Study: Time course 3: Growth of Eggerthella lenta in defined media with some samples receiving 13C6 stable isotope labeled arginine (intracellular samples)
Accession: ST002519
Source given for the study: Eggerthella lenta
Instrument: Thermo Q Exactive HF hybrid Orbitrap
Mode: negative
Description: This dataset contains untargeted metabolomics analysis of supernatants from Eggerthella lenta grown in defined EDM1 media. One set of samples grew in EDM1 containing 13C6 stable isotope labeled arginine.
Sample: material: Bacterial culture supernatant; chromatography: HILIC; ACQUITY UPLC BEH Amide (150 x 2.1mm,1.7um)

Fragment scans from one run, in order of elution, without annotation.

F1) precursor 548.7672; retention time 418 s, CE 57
Product m/z;RelativeIntensity
76.058;3
128.960;100
212.922;16
296.883;20
504.851;3

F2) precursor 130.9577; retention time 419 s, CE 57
Product m/z;RelativeIntensity
53.670;44
76.613;47
79.155;43
85.066;100
90.712;50

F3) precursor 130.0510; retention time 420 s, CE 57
Product m/z;RelativeIntensity
99.926;100

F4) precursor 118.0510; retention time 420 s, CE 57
Product m/z;RelativeIntensity
72.009;100
74.025;74
74.033;62
100.926;96
118.051;32

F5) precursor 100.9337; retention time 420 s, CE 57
Product m/z;RelativeIntensity
99.905;1
99.926;100
100.926;4
100.933;1

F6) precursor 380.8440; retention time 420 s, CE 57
Product m/z;RelativeIntensity
83.979;3
112.990;3
128.960;100
212.922;4
272.099;3

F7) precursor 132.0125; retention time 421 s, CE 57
Product m/z;RelativeIntensity
54.446;81
60.699;85
66.395;79
96.545;100
114.027;99

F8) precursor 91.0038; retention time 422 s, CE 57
Product m/z;RelativeIntensity
87.796;100

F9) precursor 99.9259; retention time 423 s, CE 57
Product m/z;RelativeIntensity
99.926;100
99.946;2

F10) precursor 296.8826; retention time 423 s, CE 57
Product m/z;RelativeIntensity
54.716;4
58.480;4
62.919;4
87.501;4
93.567;4
98.190;4
110.417;4
128.960;100

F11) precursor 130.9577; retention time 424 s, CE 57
Product m/z;RelativeIntensity
85.066;100
93.607;45
99.240;47
106.789;49

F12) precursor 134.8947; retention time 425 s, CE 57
Product m/z;RelativeIntensity
71.074;2
80.080;2
99.926;19
134.895;100

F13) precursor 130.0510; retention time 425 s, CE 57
Product m/z;RelativeIntensity
65.978;12
88.040;21
99.926;100
115.921;32

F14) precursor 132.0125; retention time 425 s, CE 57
Product m/z;RelativeIntensity
88.318;48
92.152;46
104.913;48
115.921;100
121.508;44
127.409;46

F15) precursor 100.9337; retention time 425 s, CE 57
Product m/z;RelativeIntensity
99.902;1
99.926;100
99.946;2
100.926;4
100.934;2

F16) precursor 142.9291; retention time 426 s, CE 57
Product m/z;RelativeIntensity
57.419;18
79.938;17
113.927;100

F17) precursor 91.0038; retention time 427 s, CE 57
Product m/z;RelativeIntensity
88.936;100

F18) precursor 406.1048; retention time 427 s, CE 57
Product m/z;RelativeIntensity
87.925;32
103.920;100
104.928;9
105.936;9
107.952;13
115.943;4
119.915;7
123.946;88
130.087;4
134.938;7
151.941;21
217.004;26
314.092;11
316.107;5

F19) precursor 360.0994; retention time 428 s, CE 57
Product m/z;RelativeIntensity
87.925;34
103.920;100
104.928;14
105.936;9
107.952;10
115.944;7
119.915;8
123.946;98
130.088;4
134.939;4
149.926;3
151.941;16
217.004;25
314.094;10

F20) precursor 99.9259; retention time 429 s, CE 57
Product m/z;RelativeIntensity
99.926;100
99.947;1

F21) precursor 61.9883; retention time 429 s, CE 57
Product m/z;RelativeIntensity
61.988;100

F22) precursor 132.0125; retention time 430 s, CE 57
Product m/z;RelativeIntensity
53.251;15
55.184;13
65.765;16
69.146;14
80.603;14
97.426;14
99.926;34
115.523;15
115.921;100
118.587;15
129.864;14

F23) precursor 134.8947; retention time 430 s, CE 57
Product m/z;RelativeIntensity
99.926;18
100.927;1
104.903;1
134.895;100

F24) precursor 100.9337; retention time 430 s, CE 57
Product m/z;RelativeIntensity
99.926;100
99.947;1
100.926;3
100.934;4

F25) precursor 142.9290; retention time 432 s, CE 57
Product m/z;RelativeIntensity
56.902;9
97.931;13
99.926;8
113.926;100

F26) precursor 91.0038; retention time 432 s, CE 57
Product m/z;RelativeIntensity
61.479;98
68.385;92
79.517;100

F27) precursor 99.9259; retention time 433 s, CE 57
Product m/z;RelativeIntensity
99.926;100
99.948;1

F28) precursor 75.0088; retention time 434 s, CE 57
Product m/z;RelativeIntensity
52.285;13
64.704;10
69.936;11
75.009;100

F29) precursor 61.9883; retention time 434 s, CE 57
Product m/z;RelativeIntensity
61.988;100

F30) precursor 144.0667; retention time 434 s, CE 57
Product m/z;RelativeIntensity
99.926;16
115.921;100
116.928;5

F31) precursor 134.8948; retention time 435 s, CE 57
Product m/z;RelativeIntensity
99.926;19
100.926;1
134.895;100

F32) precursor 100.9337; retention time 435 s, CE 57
Product m/z;RelativeIntensity
99.926;100
99.948;1
100.926;4
100.934;4

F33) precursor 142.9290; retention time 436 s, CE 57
Product m/z;RelativeIntensity
54.322;10
99.926;16
113.926;100

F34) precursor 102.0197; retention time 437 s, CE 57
Product m/z;RelativeIntensity
99.926;100
102.020;21

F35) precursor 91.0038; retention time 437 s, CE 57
Product m/z;RelativeIntensity
52.989;83
53.986;94
55.044;79
58.074;72
60.915;76
62.037;81
68.066;72
71.881;90
79.087;89
85.885;79
86.105;100
87.866;73
89.051;92

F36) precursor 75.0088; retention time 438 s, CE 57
Product m/z;RelativeIntensity
68.576;9
75.009;100

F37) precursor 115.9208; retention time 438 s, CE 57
Product m/z;RelativeIntensity
73.030;6
98.025;7
99.926;100
115.921;36

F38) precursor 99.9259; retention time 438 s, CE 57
Product m/z;RelativeIntensity
99.926;100

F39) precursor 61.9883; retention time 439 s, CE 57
Product m/z;RelativeIntensity
61.988;100

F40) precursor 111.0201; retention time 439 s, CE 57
Product m/z;RelativeIntensity
68.014;14
111.020;100

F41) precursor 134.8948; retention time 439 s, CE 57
Product m/z;RelativeIntensity
99.926;17
100.926;1
134.895;100

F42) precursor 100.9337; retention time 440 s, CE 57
Product m/z;RelativeIntensity
99.904;1
99.926;100
100.926;4
100.934;5

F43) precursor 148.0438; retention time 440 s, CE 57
Product m/z;RelativeIntensity
55.939;83
56.087;85
58.022;100
66.964;94
82.071;84
83.982;86
83.987;100
105.004;86
114.921;77
115.863;82
119.027;87

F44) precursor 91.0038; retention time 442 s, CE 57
Product m/z;RelativeIntensity
83.928;100

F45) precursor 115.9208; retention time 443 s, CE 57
Product m/z;RelativeIntensity
65.990;4
73.030;8
98.025;7
99.926;100
115.921;36

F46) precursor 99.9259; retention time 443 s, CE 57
Product m/z;RelativeIntensity
99.926;100
99.947;1

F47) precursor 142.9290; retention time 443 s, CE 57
Product m/z;RelativeIntensity
62.052;8
67.996;8
97.932;15
99.926;34
113.926;100

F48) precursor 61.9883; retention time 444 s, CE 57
Product m/z;RelativeIntensity
61.988;100

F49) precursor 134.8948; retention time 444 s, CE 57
Product m/z;RelativeIntensity
97.931;1
99.926;22
100.926;1
134.895;100

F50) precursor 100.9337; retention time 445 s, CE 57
Product m/z;RelativeIntensity
99.926;100
99.949;1
100.926;4
100.934;5

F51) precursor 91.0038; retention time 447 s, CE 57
Product m/z;RelativeIntensity
61.692;100
63.030;98
72.837;94

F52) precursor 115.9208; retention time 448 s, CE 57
Product m/z;RelativeIntensity
72.045;4
73.030;5
80.082;3
81.967;3
98.025;5
99.926;100
115.921;33

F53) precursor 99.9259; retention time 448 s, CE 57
Product m/z;RelativeIntensity
99.926;100
99.948;1

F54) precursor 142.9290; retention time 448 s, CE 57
Product m/z;RelativeIntensity
97.931;13
99.926;37
104.909;11
113.926;100
134.972;10

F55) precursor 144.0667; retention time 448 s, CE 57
Product m/z;RelativeIntensity
99.926;21
115.921;100
116.928;5

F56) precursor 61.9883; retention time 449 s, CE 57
Product m/z;RelativeIntensity
61.988;100

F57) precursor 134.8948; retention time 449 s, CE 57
Product m/z;RelativeIntensity
99.926;19
100.926;1
134.895;100

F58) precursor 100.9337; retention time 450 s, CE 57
Product m/z;RelativeIntensity
99.926;100
99.948;1
100.926;4
100.934;4

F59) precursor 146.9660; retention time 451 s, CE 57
Product m/z;RelativeIntensity
61.988;100
87.925;9
90.933;7
101.924;7
102.949;13
115.921;9
117.918;36
123.946;18

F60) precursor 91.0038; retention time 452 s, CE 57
Product m/z;RelativeIntensity
63.743;100

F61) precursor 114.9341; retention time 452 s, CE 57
Product m/z;RelativeIntensity
72.046;5
97.931;66
98.025;8
99.926;49
114.934;100

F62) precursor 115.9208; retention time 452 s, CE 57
Product m/z;RelativeIntensity
73.030;8
90.034;4
98.025;6
99.926;100
115.921;22

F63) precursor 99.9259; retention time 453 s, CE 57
Product m/z;RelativeIntensity
99.926;100

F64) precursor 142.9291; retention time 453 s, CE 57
Product m/z;RelativeIntensity
58.234;10
60.839;10
97.931;10
99.926;28
113.926;100

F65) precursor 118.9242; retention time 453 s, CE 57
Product m/z;RelativeIntensity
61.988;2
96.931;2
99.926;15
101.924;23
118.924;100

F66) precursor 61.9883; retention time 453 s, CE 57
Product m/z;RelativeIntensity
61.988;100

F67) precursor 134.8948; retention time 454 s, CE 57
Product m/z;RelativeIntensity
99.926;19
100.926;1
134.895;100

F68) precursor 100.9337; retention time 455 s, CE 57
Product m/z;RelativeIntensity
99.926;100
99.949;1
100.926;4
100.934;2

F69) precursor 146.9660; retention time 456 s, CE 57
Product m/z;RelativeIntensity
61.988;100
65.054;26
104.900;27
117.919;85
123.947;31

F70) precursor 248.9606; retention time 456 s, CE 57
Product m/z;RelativeIntensity
112.986;100
180.973;2
181.070;3

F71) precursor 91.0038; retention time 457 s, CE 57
Product m/z;RelativeIntensity
56.568;94
72.384;100

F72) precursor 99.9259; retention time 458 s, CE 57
Product m/z;RelativeIntensity
99.903;1
99.926;100
99.946;2

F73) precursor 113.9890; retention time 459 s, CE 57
Product m/z;RelativeIntensity
94.014;40
97.931;100

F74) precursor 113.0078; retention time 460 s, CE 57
Product m/z;RelativeIntensity
68.996;100
84.991;55
107.844;5

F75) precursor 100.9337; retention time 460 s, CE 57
Product m/z;RelativeIntensity
99.926;100
100.926;3
100.934;2

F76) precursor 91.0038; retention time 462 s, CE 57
Product m/z;RelativeIntensity
61.868;88
72.912;100
76.281;88

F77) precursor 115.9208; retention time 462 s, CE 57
Product m/z;RelativeIntensity
72.046;35
73.030;44
98.025;58
99.926;100
115.921;86

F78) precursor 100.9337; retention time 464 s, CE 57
Product m/z;RelativeIntensity
99.905;1
99.926;100
100.926;5
100.934;1

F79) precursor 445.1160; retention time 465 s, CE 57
Product m/z;RelativeIntensity
87.926;13
103.920;100
104.928;16
123.946;50
151.941;9
196.841;7
200.974;18
202.989;25
284.047;9
392.184;7

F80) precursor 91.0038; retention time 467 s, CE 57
Product m/z;RelativeIntensity
52.952;87
57.948;93
62.077;100
62.885;97
68.936;80
68.949;78
68.967;87
69.038;76
77.061;97
80.908;87
86.041;96
86.104;88

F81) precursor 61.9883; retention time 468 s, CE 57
Product m/z;RelativeIntensity
61.988;100

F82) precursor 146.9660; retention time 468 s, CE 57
Product m/z;RelativeIntensity
61.988;100
85.029;5
87.925;5
102.948;10
117.919;7
118.156;3
123.946;9
129.019;9

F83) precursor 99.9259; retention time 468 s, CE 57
Product m/z;RelativeIntensity
99.904;1
99.926;100

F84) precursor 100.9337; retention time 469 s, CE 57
Product m/z;RelativeIntensity
99.905;1
99.926;100
100.926;5
100.934;1

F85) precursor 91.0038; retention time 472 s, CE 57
Product m/z;RelativeIntensity
63.814;100
70.180;100

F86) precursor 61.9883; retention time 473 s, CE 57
Product m/z;RelativeIntensity
61.988;100

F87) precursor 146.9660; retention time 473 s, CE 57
Product m/z;RelativeIntensity
61.988;100
102.949;4
117.919;4
123.946;3
129.019;4

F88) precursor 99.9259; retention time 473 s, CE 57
Product m/z;RelativeIntensity
99.926;100
99.949;1

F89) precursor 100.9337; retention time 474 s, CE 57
Product m/z;RelativeIntensity
99.926;100
99.946;2
100.926;5
100.934;2

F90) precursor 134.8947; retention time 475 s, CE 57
Product m/z;RelativeIntensity
99.926;22
104.909;2
134.895;100

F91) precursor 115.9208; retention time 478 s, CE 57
Product m/z;RelativeIntensity
72.045;7
73.030;6
98.025;10
99.926;100
115.921;25
